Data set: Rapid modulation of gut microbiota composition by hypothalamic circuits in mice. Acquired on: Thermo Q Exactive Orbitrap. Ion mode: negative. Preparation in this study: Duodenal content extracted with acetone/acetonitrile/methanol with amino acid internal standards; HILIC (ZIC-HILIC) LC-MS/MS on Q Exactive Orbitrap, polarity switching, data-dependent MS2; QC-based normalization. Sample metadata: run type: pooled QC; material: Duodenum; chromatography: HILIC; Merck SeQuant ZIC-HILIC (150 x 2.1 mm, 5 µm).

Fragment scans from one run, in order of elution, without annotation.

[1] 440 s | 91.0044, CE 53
50.005;100 75.364;96 54.634;91 83.581;88

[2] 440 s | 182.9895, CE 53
68.996;100 112.987;27

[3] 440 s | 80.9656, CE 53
80.917;100 80.966;38

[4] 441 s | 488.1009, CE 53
80.966;100 348.089;17 91.993;6 74.025;5 91.988;5

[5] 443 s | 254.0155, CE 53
61.988;100

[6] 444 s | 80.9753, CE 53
63.461;100 67.520;94 58.682;75 51.755;70 62.888;70

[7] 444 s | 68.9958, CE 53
60.084;100 55.629;81

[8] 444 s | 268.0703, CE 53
135.033;100 136.037;87 92.026;56 126.032;45 108.022;32 93.030;32 127.036;27 109.025;20 65.999;16 65.015;12

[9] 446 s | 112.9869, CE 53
68.996;100 112.987;4

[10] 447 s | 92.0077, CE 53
68.706;100 82.093;93 67.321;88

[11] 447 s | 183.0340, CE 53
68.996;100 112.987;29 80.966;8

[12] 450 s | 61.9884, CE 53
61.988;100

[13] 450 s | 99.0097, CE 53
71.014;100 64.218;13 51.008;11

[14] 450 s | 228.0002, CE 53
113.993;100 91.992;80 68.996;78 71.014;58 112.988;51 72.017;46 132.971;32 102.887;30 54.052;23 54.001;21

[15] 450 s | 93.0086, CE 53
93.010;100 65.015;60 64.007;17

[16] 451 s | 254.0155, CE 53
61.988;100 62.985;7

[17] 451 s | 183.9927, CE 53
68.996;100 69.999;50 80.966;22 113.990;22 112.987;7 91.993;6

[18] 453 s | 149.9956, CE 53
149.996;100 106.006;33 114.118;22 134.175;21 51.011;18

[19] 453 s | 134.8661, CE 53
134.867;100 92.026;22 89.025;10 65.014;10 66.010;4 91.990;3 78.013;2 60.004;2

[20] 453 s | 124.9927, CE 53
79.958;100 124.993;44 94.982;18 106.982;5

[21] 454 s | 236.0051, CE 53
61.988;100 91.990;5

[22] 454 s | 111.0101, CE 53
83.014;100 55.019;39 55.088;28 60.416;23 53.750;22

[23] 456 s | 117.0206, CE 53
73.030;100 117.021;20 91.992;14 99.927;10 99.010;8 86.067;4 65.085;4

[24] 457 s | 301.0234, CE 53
79.958;100 124.993;36 94.982;21 106.982;5

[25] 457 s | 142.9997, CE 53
91.994;100 91.988;75 53.003;40 52.901;33 107.955;31

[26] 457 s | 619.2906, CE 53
78.959;100 619.291;18 91.989;10 91.995;7 152.997;6

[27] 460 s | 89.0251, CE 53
89.025;100 71.014;3 87.010;2 58.994;1

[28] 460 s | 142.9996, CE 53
91.988;100 91.994;95 115.987;88 64.887;75

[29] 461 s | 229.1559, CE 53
68.996;100 112.987;34 182.990;9

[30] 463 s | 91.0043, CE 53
72.640;100 67.602;93 65.250;89 58.773;82

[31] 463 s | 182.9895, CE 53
68.996;100 112.987;28

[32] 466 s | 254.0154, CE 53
61.988;100

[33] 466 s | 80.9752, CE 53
57.068;100 71.421;82 53.322;73

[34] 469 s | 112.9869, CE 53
68.996;100 112.987;4

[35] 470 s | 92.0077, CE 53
64.071;100 87.028;97 59.012;90 77.051;89

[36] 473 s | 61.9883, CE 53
61.988;100

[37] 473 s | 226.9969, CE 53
112.989;100 71.014;77 99.010;61 91.989;55 111.010;33 188.834;31 89.039;28

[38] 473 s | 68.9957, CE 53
62.262;100 55.830;99 66.851;94 67.293;92 50.851;83

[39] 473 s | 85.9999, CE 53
86.000;100 53.750;6 53.497;6 64.029;5

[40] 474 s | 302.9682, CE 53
87.009;100 91.991;65 175.026;40 115.005;22 224.998;21 250.065;21

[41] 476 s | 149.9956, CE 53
149.996;100 80.966;95 106.006;80 91.991;49

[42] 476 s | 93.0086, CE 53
93.010;100 65.015;69 65.999;45

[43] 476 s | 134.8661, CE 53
134.867;100 92.026;24 65.015;12 89.025;11 66.010;4 71.014;3 63.970;3

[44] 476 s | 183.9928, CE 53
68.996;100 69.999;39 113.990;17 112.987;7 173.860;5 119.843;4 114.055;4 68.889;4

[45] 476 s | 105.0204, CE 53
105.021;100 72.993;49 91.991;38 59.014;30 75.009;28

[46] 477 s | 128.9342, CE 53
84.944;100 91.991;15 67.019;12 126.416;11 62.370;11 81.698;10 61.662;10 51.779;9

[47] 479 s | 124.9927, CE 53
80.966;100

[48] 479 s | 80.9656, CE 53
80.966;100 63.962;2

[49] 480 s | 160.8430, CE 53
160.844;100 91.992;10 116.062;8 127.067;8

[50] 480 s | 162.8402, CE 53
162.840;100 118.994;14 58.479;8 87.559;7 58.683;7 55.004;7 55.559;6

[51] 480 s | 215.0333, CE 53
122.895;100 61.988;71 91.991;36 60.014;34

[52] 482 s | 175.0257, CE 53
87.009;100 88.013;67 116.009;46 73.056;37 63.029;34

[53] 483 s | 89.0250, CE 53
89.025;100 71.014;2 87.009;2 72.993;1 70.049;1

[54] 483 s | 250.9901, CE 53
80.966;100

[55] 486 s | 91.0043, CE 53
60.886;100 78.887;83

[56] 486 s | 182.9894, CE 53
68.996;100 112.987;26

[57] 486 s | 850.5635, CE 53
78.959;100 850.570;51 91.994;32 790.544;27 91.988;26 255.234;18 779.903;10 540.967;9 768.464;9 115.141;9

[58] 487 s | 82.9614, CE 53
82.961;100 77.078;4

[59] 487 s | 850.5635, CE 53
78.960;100 91.992;69 792.558;29 281.248;17 780.013;15 472.688;11 121.088;10 397.179;10 89.883;9

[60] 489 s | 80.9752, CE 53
63.962;100

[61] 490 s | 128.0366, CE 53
91.989;100 94.235;41 105.589;38 128.037;38 99.802;37 96.631;34 58.409;30 74.243;29 54.101;28 54.790;28

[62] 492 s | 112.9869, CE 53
68.996;100 112.987;4

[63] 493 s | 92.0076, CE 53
62.817;100 89.008;88 60.226;84

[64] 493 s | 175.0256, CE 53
87.010;100 115.005;49 59.014;21 91.989;16

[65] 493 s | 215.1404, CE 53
91.990;100 215.141;40 171.152;24 158.065;15 168.934;14 203.153;14 103.929;13

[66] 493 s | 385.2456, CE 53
91.992;100 385.247;75 116.073;55 238.117;36 56.069;35 114.026;34 348.307;32 94.102;29 51.026;29

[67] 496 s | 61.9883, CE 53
61.988;100

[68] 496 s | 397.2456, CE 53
397.245;100 91.994;50 91.988;42 183.152;30 227.142;23 303.000;15 284.771;15 224.819;14 152.880;12

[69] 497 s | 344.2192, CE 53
74.025;100 121.436;61 161.460;60 63.173;58 77.322;54 155.746;53 67.455;52 64.321;47 82.491;46 77.193;46

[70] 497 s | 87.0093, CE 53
70.225;100 52.015;81 64.300;79 84.804;79

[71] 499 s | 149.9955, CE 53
149.996;100 91.989;75 143.448;68 102.323;64 93.314;60 87.162;58 77.692;57 60.217;56 71.811;55

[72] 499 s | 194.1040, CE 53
101.688;100 51.220;90

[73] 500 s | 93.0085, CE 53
89.434;100 59.240;70 59.237;67

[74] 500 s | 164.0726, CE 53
148.051;100 91.990;88 118.903;27 105.982;25 55.081;23

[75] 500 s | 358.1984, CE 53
358.199;100 91.989;35 343.228;34 53.959;25

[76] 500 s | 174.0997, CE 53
91.990;100 156.076;42 174.100;34 75.013;31 156.917;16 73.963;14

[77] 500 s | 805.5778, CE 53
78.959;100 91.993;81 805.575;40 281.247;17 227.957;14 277.063;13 173.793;13

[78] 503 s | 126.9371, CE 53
82.946;100 91.993;15 100.827;15 73.537;14 65.338;12 59.421;12

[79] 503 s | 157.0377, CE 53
97.005;100 114.032;58 157.038;18 91.989;14 57.051;13 59.025;12 74.908;12 58.055;11

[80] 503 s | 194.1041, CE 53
91.992;100 116.959;58 118.858;53 64.056;50 84.994;48 149.062;48 159.908;46 76.048;46 51.998;42

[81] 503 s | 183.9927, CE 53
68.996;100 69.999;48 113.990;23 91.989;14 91.994;9 112.987;7 96.059;6 72.996;5

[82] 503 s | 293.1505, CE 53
293.152;100 130.090;72 107.051;60 159.936;52 74.895;43

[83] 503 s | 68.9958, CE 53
60.808;100 61.118;99 60.311;90 53.404;88 64.694;88

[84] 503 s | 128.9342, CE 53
84.944;100 118.977;32 103.542;30 70.969;28 91.619;26

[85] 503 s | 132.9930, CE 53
68.996;100 115.005;52 71.014;49 112.987;16

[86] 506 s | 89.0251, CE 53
89.025;100 87.009;3 71.014;3 78.420;2 67.538;2 54.441;2 58.718;1

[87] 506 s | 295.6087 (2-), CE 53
96.961;100 79.958;71 494.259;17 295.610;8 80.966;7 106.982;4

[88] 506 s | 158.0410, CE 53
98.009;100 115.036;90 91.988;81 90.997;62 97.005;57 59.929;49

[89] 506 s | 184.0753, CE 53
68.996;100 69.999;62 113.990;19 91.989;11 112.987;9 66.986;5

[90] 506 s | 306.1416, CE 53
97.005;100 114.032;43 91.994;28 71.026;27 225.225;24 225.248;23 91.989;22 122.043;22 276.766;22 59.025;19

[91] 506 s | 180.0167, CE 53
91.994;100 91.989;88 79.958;87 92.984;82 76.049;51 95.000;45 144.179;45

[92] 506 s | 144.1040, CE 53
91.990;100 103.301;36 60.655;35 69.406;33

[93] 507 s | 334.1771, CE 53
91.989;100 334.177;71 91.994;65 236.759;47 259.895;44 191.917;42 73.980;36 61.968;35

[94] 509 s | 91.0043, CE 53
84.194;100 82.473;95 56.776;91 57.180;90 62.124;89 56.282;79 50.392;77 55.973;72

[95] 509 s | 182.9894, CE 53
68.996;100 112.987;28

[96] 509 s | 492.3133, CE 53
91.989;100 194.104;92 146.175;69 141.155;62

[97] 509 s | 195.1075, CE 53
91.991;100 53.072;37 53.011;37 60.920;37

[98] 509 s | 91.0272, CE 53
59.304;100 77.019;78 59.327;73 59.718;71

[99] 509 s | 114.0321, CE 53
69.999;100 91.991;78 68.996;74 68.887;61 54.960;57

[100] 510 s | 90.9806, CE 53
57.707;100
